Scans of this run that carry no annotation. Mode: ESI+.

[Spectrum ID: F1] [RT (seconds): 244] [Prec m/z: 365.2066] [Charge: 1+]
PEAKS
365.206: 999
333.145: 30
347.160: 25
347.201: 13
347.122: 11
319.130: 10
305.149: 10
315.134: 10
333.105: 9
319.163: 9
301.116: 9
329.142: 8
259.133: 8
301.146: 7

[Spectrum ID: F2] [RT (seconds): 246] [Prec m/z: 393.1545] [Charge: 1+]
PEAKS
393.157: 999
375.149: 163
361.137: 106
347.154: 82
375.190: 65
333.140: 63
361.175: 52
329.136: 45
357.138: 43
349.124: 38
315.126: 35
348.144: 32
301.142: 30
319.124: 27

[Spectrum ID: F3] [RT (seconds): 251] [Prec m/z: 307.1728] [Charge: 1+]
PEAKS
185.136: 999
307.173: 710
186.139: 80

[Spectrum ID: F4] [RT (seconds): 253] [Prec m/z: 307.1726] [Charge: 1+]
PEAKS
185.136: 999
307.172: 781
186.139: 76

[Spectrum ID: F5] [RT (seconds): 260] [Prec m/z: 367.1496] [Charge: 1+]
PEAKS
367.146: 999
349.122: 52
335.122: 49
349.182: 32
303.121: 29
307.125: 28
335.160: 27
321.131: 26
275.124: 25
331.176: 24
303.157: 21
261.109: 19
349.243: 18
257.117: 17

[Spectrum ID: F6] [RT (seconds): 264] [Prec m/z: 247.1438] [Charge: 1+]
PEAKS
202.122: 999
230.117: 491
241.064: 178
227.048: 169
187.111: 149
201.126: 147
201.090: 137
187.074: 134
219.115: 125
188.106: 124
173.095: 122
215.082: 115
237.101: 97
229.096: 93

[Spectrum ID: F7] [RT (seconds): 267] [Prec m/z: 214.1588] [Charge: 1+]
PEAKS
214.158: 999
213.070: 204
214.076: 109
214.191: 71
214.124: 56

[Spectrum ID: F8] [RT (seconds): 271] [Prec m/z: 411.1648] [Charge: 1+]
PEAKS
411.159: 999
393.162: 177
379.145: 130
351.151: 97
365.176: 93
287.126: 89
329.133: 87
315.120: 87
333.130: 86
375.139: 84
175.074: 75
361.131: 75
297.110: 74
269.114: 73

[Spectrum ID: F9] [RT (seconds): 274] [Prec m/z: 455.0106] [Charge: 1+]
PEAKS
220.955: 999
220.133: 486
127.039: 429
168.068: 292

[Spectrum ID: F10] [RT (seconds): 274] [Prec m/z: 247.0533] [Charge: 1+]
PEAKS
247.053: 999
187.111: 19
201.127: 16
229.119: 15
173.095: 13
187.074: 13
227.049: 13
201.091: 13
241.065: 11
219.116: 10
219.101: 9
219.079: 9
229.192: 8
159.080: 8

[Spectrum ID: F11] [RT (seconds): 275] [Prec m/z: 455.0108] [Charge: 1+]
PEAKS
220.954: 999
127.039: 306
139.031: 195

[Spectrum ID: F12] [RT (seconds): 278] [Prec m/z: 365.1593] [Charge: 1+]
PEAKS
347.153: 999
319.156: 771
301.144: 695
333.143: 612
287.126: 512
305.143: 483
347.113: 430
329.138: 408
259.132: 354
283.133: 348
273.146: 341
305.105: 294
333.101: 294
241.121: 287

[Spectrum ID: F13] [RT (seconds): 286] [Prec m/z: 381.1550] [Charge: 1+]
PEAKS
363.142: 999
349.136: 838
164.070: 727
317.139: 642
196.097: 626
303.125: 539
345.134: 536
335.153: 520
275.125: 465
331.125: 426
285.108: 391
363.186: 385
257.117: 382
299.129: 369

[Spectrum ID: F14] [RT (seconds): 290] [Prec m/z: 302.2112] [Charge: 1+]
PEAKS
302.210: 999
270.133: 12
284.129: 12
256.136: 11
284.092: 8
137.107: 8
274.146: 7
256.098: 7
242.097: 6
242.121: 6
257.129: 6
264.232: 5

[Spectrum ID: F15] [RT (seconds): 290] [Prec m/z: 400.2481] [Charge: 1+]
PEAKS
400.247: 999
215.166: 114
216.170: 19
214.158: 17
270.221: 16
247.155: 7

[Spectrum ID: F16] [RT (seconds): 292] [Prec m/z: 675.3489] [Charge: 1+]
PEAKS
675.346: 999
176.106: 290
601.346: 238
602.349: 141
177.110: 41
206.117: 32
234.111: 30
603.351: 23
293.149: 8
216.101: 7

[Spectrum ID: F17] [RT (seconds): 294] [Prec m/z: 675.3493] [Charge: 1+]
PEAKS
675.347: 999
601.346: 218
176.107: 208
206.117: 23
342.179: 19
234.110: 19
509.188: 14

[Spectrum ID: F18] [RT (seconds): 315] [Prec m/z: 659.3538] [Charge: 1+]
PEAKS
659.351: 999
585.351: 225
176.106: 219
586.353: 67
234.111: 37
206.116: 28
177.111: 25
117.054: 8
184.073: 7

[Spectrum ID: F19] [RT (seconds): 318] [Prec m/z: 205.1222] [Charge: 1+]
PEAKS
205.120: 999
145.101: 61
159.116: 56
187.111: 51
177.091: 47
163.111: 39
177.127: 31
145.064: 28
163.075: 25
159.080: 24
187.075: 22
161.095: 19
135.080: 16
131.085: 14

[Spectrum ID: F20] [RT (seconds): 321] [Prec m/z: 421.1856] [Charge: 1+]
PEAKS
421.189: 999
403.176: 155
389.123: 108
377.154: 105
361.128: 103
389.174: 94
403.128: 93
343.153: 92
357.171: 88
325.141: 85
361.171: 84
375.178: 78
343.116: 76
385.163: 76

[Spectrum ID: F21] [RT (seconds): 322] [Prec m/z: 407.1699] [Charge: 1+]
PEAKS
407.166: 999
389.159: 48
363.142: 45
363.179: 25
345.164: 21
157.133: 20
375.142: 18
347.156: 18
200.895: 15
389.119: 14
331.151: 14
330.238: 14
345.729: 13

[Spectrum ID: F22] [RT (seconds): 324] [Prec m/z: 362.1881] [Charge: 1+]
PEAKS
362.187: 999
316.215: 95
221.945: 46
175.108: 41
264.166: 40
87.929: 39
302.261: 39
226.850: 38
357.159: 38
100.863: 37
95.051: 36
95.058: 35

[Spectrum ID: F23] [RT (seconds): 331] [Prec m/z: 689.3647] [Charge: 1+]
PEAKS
689.361: 999
176.106: 466
601.346: 336
602.349: 130
177.110: 58
206.117: 53
234.112: 44
216.100: 17
293.147: 11

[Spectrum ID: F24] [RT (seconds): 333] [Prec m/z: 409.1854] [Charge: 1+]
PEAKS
409.190: 999
151.074: 144
391.129: 142
377.117: 139
345.168: 119
349.126: 109
391.178: 109
331.153: 108
373.162: 108
377.244: 105
303.120: 105
313.143: 95
317.138: 91
331.117: 91

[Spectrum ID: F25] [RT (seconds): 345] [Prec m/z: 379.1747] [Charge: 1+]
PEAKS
379.171: 999
361.163: 184
301.142: 145
333.169: 134
315.158: 131
347.149: 116
343.152: 109
319.153: 92
259.131: 86
347.113: 80
283.132: 78
319.118: 75
287.162: 73
273.147: 72

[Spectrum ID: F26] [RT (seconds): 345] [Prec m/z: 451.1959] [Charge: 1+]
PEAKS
451.201: 999
433.189: 119
419.125: 117
419.172: 80
407.164: 78
391.171: 73
433.133: 72
391.132: 66
299.126: 63
135.080: 63
341.138: 61
359.147: 61
373.161: 60
355.152: 58

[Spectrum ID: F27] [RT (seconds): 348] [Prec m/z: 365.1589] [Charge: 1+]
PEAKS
365.155: 999
347.147: 145
319.152: 118
287.126: 103
333.132: 95
347.191: 83
301.142: 73
305.137: 72
245.115: 70
259.131: 64
273.109: 61
273.145: 55
241.121: 55
329.136: 52

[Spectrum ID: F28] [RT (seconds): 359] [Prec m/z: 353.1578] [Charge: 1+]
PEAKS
353.155: 999
275.124: 37
321.127: 35
229.122: 32
257.116: 30
335.156: 29
261.110: 27
215.107: 25
303.123: 25
233.116: 25
325.141: 23
247.131: 23
293.138: 23
325.176: 23

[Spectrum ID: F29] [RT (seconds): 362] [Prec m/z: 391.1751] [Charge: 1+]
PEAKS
391.171: 999
373.163: 151
345.168: 87
359.147: 86
331.153: 85
327.157: 81
313.141: 80
149.023: 62
285.147: 60
355.152: 53
347.145: 52
299.162: 49
373.200: 49
299.132: 45

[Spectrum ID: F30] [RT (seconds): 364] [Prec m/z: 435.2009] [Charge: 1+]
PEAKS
417.191: 999
403.129: 676
391.169: 674
417.142: 595
329.137: 521
375.183: 513
357.169: 485
297.147: 447
357.135: 439
375.139: 436
339.159: 434
325.141: 416
373.159: 408
311.163: 407

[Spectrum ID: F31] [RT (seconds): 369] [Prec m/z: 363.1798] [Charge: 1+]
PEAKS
363.176: 999
345.167: 226
317.172: 138
285.147: 129
299.162: 122
303.153: 108
303.126: 104
327.156: 95
345.130: 79
257.153: 70
317.136: 69
331.118: 68
257.115: 66
331.155: 61

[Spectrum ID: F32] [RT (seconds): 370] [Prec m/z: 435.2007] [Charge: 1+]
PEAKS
435.207: 999
417.191: 134
357.168: 103
403.130: 89
391.171: 88
311.127: 66
403.176: 62
371.186: 60
417.150: 58
339.159: 57
297.149: 53
375.141: 52
389.194: 52
329.174: 52

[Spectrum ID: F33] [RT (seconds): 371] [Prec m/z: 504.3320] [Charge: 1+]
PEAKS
504.335: 999
110.096: 567
486.322: 446
430.334: 120
324.251: 105
460.204: 46
184.074: 45
476.337: 43
161.097: 43
261.114: 42
93.070: 41
367.142: 32
468.310: 31
234.919: 29

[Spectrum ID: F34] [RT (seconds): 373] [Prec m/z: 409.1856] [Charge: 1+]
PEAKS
409.187: 999
391.175: 121
377.156: 109
305.134: 93
313.142: 85
271.133: 79
331.152: 74
377.115: 73
285.147: 66
365.155: 64
363.186: 63
349.128: 59
123.080: 59
359.148: 58

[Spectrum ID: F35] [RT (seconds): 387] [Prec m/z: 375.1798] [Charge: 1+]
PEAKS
375.176: 999
357.167: 113
329.173: 90
315.158: 83
357.204: 64
297.146: 63
343.153: 59
311.163: 56
269.152: 52
301.142: 47
315.122: 45
283.169: 43
339.157: 39
287.165: 34

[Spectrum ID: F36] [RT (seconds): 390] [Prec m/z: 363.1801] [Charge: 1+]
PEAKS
363.175: 999
345.168: 182
317.173: 138
303.158: 132
299.163: 125
285.147: 122
327.156: 94
331.153: 83
303.122: 75
257.153: 71
313.144: 69
257.116: 66
271.131: 63
331.117: 58

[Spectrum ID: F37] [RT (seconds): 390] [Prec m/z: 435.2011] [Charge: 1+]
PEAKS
435.204: 999
417.189: 67
391.170: 62
403.173: 60
403.132: 57
357.166: 49
375.182: 44
389.197: 40
339.156: 36
417.147: 34
373.196: 34
399.175: 34
283.131: 34
325.140: 31

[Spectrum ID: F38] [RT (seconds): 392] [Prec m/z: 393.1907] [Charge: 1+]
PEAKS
315.157: 999
361.124: 905
375.180: 903
361.164: 874
333.171: 868
357.166: 796
343.153: 760
333.134: 726
287.125: 717
347.186: 688
297.147: 682
329.173: 642
287.161: 635
349.161: 610

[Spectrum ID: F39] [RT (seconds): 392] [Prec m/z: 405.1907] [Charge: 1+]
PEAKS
405.191: 999
387.179: 105
359.182: 84
327.157: 81
373.162: 77
345.168: 77
373.129: 72
361.160: 65
345.130: 64
341.172: 61
182.979: 59
313.141: 57
309.146: 52
327.120: 51

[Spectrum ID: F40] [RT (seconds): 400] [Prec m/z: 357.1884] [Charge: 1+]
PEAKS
357.191: 999
311.163: 48
339.188: 48
339.165: 46
297.148: 42
311.200: 40
283.169: 28
297.185: 27
329.174: 24
297.113: 23
325.145: 20
279.139: 19
311.128: 18
255.138: 18

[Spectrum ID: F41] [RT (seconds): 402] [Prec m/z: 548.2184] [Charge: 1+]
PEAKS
182.117: 999
122.096: 319
530.347: 120
164.107: 56
488.194: 48
512.335: 42
184.073: 42
201.125: 35
210.148: 29
516.228: 26
53.932: 24
145.100: 24
168.845: 24
488.718: 23

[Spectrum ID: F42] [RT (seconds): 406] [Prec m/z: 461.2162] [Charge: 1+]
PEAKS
461.212: 999
443.209: 104
417.182: 81
429.142: 78
443.154: 73
401.152: 70
429.189: 64
425.194: 54
397.199: 54
415.209: 54
401.194: 53
121.101: 52
389.246: 51
355.189: 49

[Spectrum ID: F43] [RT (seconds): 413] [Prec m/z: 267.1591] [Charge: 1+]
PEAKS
235.132: 999
207.137: 716
217.122: 232
193.122: 192
97.064: 99
129.091: 73
239.142: 53
189.127: 47
207.102: 47
239.106: 44
139.075: 43
249.148: 37
221.132: 33
225.128: 33

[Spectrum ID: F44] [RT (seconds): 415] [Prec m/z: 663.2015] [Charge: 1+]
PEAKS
663.194: 999
517.144: 167
645.181: 44
537.090: 39
590.163: 31
90.871: 30
159.115: 30
449.210: 29
94.077: 29
167.106: 28
367.868: 26
311.238: 25
184.074: 25
221.985: 25

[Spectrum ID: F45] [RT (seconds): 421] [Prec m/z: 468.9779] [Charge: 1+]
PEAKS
468.977: 999
174.067: 125
169.013: 55
175.075: 51
186.016: 18
326.951: 12
300.971: 12
342.073: 11
193.158: 6
324.062: 5
176.078: 5

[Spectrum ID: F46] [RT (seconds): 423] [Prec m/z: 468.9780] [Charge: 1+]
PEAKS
468.976: 999
174.067: 126
169.013: 57
175.075: 52
186.015: 19
326.950: 12
342.072: 11
300.971: 11
324.062: 6
327.048: 6
176.079: 5

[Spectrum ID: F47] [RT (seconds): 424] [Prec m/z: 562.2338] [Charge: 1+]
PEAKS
196.133: 999
122.096: 471
530.348: 76
280.191: 65
164.107: 43
512.336: 36
334.235: 35
488.193: 30
104.107: 23
184.073: 21

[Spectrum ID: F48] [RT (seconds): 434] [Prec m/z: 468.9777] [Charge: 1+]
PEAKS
468.976: 999
174.067: 104
169.013: 49
175.075: 48
186.015: 16
342.072: 12
326.949: 10
300.971: 10
324.062: 6
327.049: 5

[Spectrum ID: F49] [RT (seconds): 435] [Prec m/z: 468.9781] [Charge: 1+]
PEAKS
468.977: 999
174.067: 110
175.075: 46
169.013: 45
186.015: 17
342.072: 13
326.951: 12
300.971: 11
324.062: 6

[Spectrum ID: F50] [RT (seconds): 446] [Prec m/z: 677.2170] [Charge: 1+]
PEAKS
677.213: 999
517.142: 174
518.146: 60
199.132: 56
604.186: 56
473.148: 26
225.144: 21
200.135: 20
184.073: 20
601.189: 19
213.148: 13
618.200: 11
300.120: 9
239.089: 9

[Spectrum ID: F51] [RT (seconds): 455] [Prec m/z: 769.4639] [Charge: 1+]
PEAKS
769.460: 999
709.439: 416
710.442: 271
691.429: 131
692.434: 75
751.448: 59
752.452: 34
673.421: 27
674.424: 20
711.447: 15
655.411: 11
727.456: 10
387.264: 9

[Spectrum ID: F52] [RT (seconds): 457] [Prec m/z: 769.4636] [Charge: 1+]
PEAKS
769.461: 999
709.440: 438
691.430: 66
710.445: 65
751.437: 36
184.073: 34
692.426: 26
673.410: 25
709.553: 17
752.437: 17
318.113: 13
455.118: 12
247.831: 12
514.785: 12

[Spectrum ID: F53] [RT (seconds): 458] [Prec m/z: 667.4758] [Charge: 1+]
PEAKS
667.473: 999
463.375: 36
650.467: 34
649.462: 33
464.378: 29
507.258: 11
209.078: 11
553.403: 11
554.407: 8

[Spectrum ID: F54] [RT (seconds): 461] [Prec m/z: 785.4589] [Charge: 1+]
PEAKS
785.457: 999
725.435: 881
707.423: 362
689.416: 145
767.450: 126
726.435: 88
671.400: 65
708.421: 46
749.426: 45
184.073: 38
768.442: 38
492.117: 31
610.210: 30
474.427: 26

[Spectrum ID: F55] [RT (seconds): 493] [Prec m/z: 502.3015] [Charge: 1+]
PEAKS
184.072: 999
470.346: 560
484.228: 516
66.060: 512
498.017: 503
412.820: 482
386.456: 447
116.000: 447
394.854: 443
178.961: 439

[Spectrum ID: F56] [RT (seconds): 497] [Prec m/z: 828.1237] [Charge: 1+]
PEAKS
536.320: 999
538.335: 357
466.278: 137
346.185: 76
572.298: 49
386.217: 45
664.231: 43
373.206: 35
184.073: 29
700.212: 27

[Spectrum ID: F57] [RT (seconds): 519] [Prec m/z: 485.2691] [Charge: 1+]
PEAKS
285.241: 999
139.015: 236
286.245: 186
213.051: 90
405.238: 48
485.271: 41
201.034: 35
177.030: 26
211.205: 21

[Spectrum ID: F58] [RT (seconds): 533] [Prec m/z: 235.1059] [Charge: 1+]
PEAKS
235.106: 999
151.039: 582
111.053: 225
152.042: 24

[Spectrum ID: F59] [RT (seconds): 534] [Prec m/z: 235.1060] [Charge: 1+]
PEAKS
235.106: 999
151.039: 461
111.053: 179
152.042: 10

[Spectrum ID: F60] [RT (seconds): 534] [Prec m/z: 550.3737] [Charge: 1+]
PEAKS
550.372: 999

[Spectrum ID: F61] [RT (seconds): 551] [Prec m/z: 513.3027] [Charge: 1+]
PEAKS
513.302: 999
313.272: 247
139.015: 212
201.034: 170
257.246: 15
454.282: 14
95.085: 12
213.052: 12
259.078: 9
85.101: 8
285.221: 8
475.264: 7
81.069: 7
359.255: 6

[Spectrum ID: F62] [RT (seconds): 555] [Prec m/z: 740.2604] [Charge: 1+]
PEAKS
574.372: 999
576.383: 559
575.375: 393
577.389: 132
578.392: 80
132.101: 76
400.232: 55
612.346: 51
480.293: 50
440.261: 41
740.252: 41
190.107: 36
192.122: 35
320.170: 32

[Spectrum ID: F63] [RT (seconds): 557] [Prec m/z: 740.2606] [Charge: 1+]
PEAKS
574.371: 999
575.375: 586
576.382: 495
577.388: 208
400.231: 75
578.394: 64
612.346: 50
190.107: 46
440.262: 45
320.169: 39
740.256: 29
401.235: 29
132.101: 28
360.199: 26

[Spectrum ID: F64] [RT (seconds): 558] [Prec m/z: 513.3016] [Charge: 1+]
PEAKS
313.273: 999
139.015: 250
513.303: 168
314.276: 97
213.051: 88
433.270: 47
201.034: 31
177.030: 27

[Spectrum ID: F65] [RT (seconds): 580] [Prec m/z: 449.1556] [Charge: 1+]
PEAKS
444.148: 999
426.138: 999
421.132: 913
403.122: 192
449.155: 188
408.125: 139
321.205: 81
383.095: 61
95.085: 39
133.101: 36
109.100: 34
365.086: 31
439.143: 31
203.107: 30

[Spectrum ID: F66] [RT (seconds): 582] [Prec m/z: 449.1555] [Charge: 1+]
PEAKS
421.133: 999
444.149: 657
426.138: 611
403.122: 173
155.010: 101
408.126: 98
383.096: 90
313.264: 80
136.999: 71
109.101: 53
83.085: 47
121.101: 45
381.081: 43
367.101: 39

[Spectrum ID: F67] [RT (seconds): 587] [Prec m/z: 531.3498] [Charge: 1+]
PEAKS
531.348: 999

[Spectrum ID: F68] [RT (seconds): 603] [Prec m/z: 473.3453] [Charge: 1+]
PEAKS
473.344: 999
473.286: 395

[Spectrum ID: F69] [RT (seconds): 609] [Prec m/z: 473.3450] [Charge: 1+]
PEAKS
473.342: 999
473.283: 195

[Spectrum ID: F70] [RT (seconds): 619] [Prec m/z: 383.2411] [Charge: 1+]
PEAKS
383.238: 999
327.078: 76
282.278: 71
109.101: 70
85.101: 65
98.984: 64
95.085: 64
117.054: 47
365.247: 43
175.110: 43
173.132: 41
187.036: 41
171.116: 39
351.194: 38

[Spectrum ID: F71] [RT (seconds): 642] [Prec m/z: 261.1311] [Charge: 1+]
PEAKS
261.130: 999
261.184: 375
261.070: 213
261.219: 55
260.057: 7

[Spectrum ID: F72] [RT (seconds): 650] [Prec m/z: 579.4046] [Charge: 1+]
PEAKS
579.408: 999
133.101: 389
487.354: 386
213.163: 375
257.190: 354
215.179: 340
305.208: 303
231.174: 291
121.101: 286
173.132: 281
129.054: 269
95.085: 265
211.148: 260
147.116: 260

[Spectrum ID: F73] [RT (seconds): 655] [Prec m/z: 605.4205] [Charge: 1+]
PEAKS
545.253: 999
546.256: 310
573.248: 220
605.420: 172
257.189: 86
574.252: 77
215.179: 65
239.179: 58
213.163: 56
173.132: 48
459.216: 48
133.101: 47
161.132: 44
159.116: 42

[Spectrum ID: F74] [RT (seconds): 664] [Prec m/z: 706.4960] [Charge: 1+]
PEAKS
495.263: 999
551.327: 954
607.390: 277
706.500: 243
454.217: 181
580.362: 155
327.076: 143
453.215: 138
328.080: 107
439.203: 87
140.938: 52
233.151: 41
500.090: 40
71.085: 38

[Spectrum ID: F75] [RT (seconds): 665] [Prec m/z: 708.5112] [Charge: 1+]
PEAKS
551.326: 999
495.264: 959
607.389: 352
227.200: 97
439.200: 94
663.452: 43
551.446: 29
553.328: 27

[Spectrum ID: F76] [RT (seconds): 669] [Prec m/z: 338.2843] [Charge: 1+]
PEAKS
338.283: 999
321.313: 20
303.305: 20
97.101: 12
270.187: 11
69.070: 8
149.132: 8
100.075: 7
114.091: 7
83.085: 7
121.101: 6
111.116: 6
95.085: 6
81.069: 6

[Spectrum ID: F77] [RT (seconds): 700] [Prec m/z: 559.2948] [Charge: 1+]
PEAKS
559.293: 999

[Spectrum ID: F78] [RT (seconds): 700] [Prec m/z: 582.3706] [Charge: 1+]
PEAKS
537.311: 999
467.233: 934
538.314: 666
468.236: 485
397.155: 394
398.158: 145
327.077: 89
71.084: 28
328.082: 25

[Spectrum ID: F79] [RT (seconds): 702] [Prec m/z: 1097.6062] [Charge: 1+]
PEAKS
560.295: 999
561.299: 648
559.292: 576
705.311: 33
182.843: 27
225.263: 26
406.939: 25
189.864: 24
1009.824: 24
345.197: 24
582.770: 24
386.865: 24
359.689: 23
73.034: 22

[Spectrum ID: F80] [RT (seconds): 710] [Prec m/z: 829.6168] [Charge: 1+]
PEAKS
531.363: 999
829.618: 534
657.502: 281
321.238: 225
656.440: 53
332.140: 51
231.900: 51
647.899: 48
103.026: 47
94.028: 47
800.556: 45
333.406: 45
347.322: 45
377.325: 44

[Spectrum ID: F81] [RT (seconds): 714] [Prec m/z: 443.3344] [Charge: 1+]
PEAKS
443.339: 999
385.177: 187
80.947: 10
403.184: 9

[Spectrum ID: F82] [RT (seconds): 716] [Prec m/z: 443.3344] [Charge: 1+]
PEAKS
443.339: 999
385.177: 140
80.948: 11
403.188: 7

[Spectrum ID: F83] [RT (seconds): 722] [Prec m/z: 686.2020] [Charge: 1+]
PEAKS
361.025: 999
359.027: 819
360.027: 504
239.094: 438
91.057: 379
357.066: 299
167.055: 292
299.060: 281
225.043: 255
355.069: 255
241.092: 231
301.057: 128
149.043: 123
356.067: 121

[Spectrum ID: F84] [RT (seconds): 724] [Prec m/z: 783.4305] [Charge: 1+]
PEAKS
555.219: 999
783.426: 465
556.222: 175
270.985: 98
273.179: 93
329.027: 51

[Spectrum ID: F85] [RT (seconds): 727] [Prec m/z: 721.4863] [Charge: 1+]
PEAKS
721.488: 999
519.363: 795
465.245: 544
225.110: 407
397.274: 342
385.291: 192
323.087: 150
497.375: 144
429.314: 138
203.126: 86
469.274: 65
635.770: 47
107.875: 47
341.263: 46

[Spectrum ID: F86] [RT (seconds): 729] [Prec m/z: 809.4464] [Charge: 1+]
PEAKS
555.219: 999
809.438: 748
581.234: 532
270.985: 168
299.194: 88
329.026: 71
273.178: 65
323.086: 48
597.213: 37
205.815: 37
241.034: 37
353.288: 32
695.752: 32
467.180: 32

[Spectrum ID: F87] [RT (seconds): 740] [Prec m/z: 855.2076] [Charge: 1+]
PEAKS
629.415: 999
371.218: 557
297.182: 405
355.223: 360
855.198: 286
333.242: 258
373.234: 188
353.209: 144
345.203: 94
588.196: 82
230.994: 80
399.247: 78
249.004: 71
98.978: 58

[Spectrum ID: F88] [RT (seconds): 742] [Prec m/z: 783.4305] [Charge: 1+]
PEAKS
555.219: 999
783.426: 539
273.179: 101
270.985: 89
329.027: 40
288.999: 24

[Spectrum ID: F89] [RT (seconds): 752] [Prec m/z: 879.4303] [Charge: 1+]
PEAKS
603.218: 999
879.426: 353
321.179: 175
270.985: 140
329.028: 83
604.223: 60
288.995: 35

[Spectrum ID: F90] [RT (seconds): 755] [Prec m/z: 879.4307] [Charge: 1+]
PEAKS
603.218: 999
879.425: 365
321.179: 186
270.985: 175
329.027: 127
577.204: 108
629.229: 41
501.280: 33
288.995: 25

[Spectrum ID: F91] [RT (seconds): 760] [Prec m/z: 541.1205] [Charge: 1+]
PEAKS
541.119: 999
183.211: 62
347.166: 57
416.138: 57
192.026: 55
379.337: 54
100.919: 54
257.271: 53
64.991: 53
367.691: 53
184.095: 52
200.981: 52
221.114: 50

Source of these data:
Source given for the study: environmental samples
MS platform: LTQ Orbitrap Elite
Material: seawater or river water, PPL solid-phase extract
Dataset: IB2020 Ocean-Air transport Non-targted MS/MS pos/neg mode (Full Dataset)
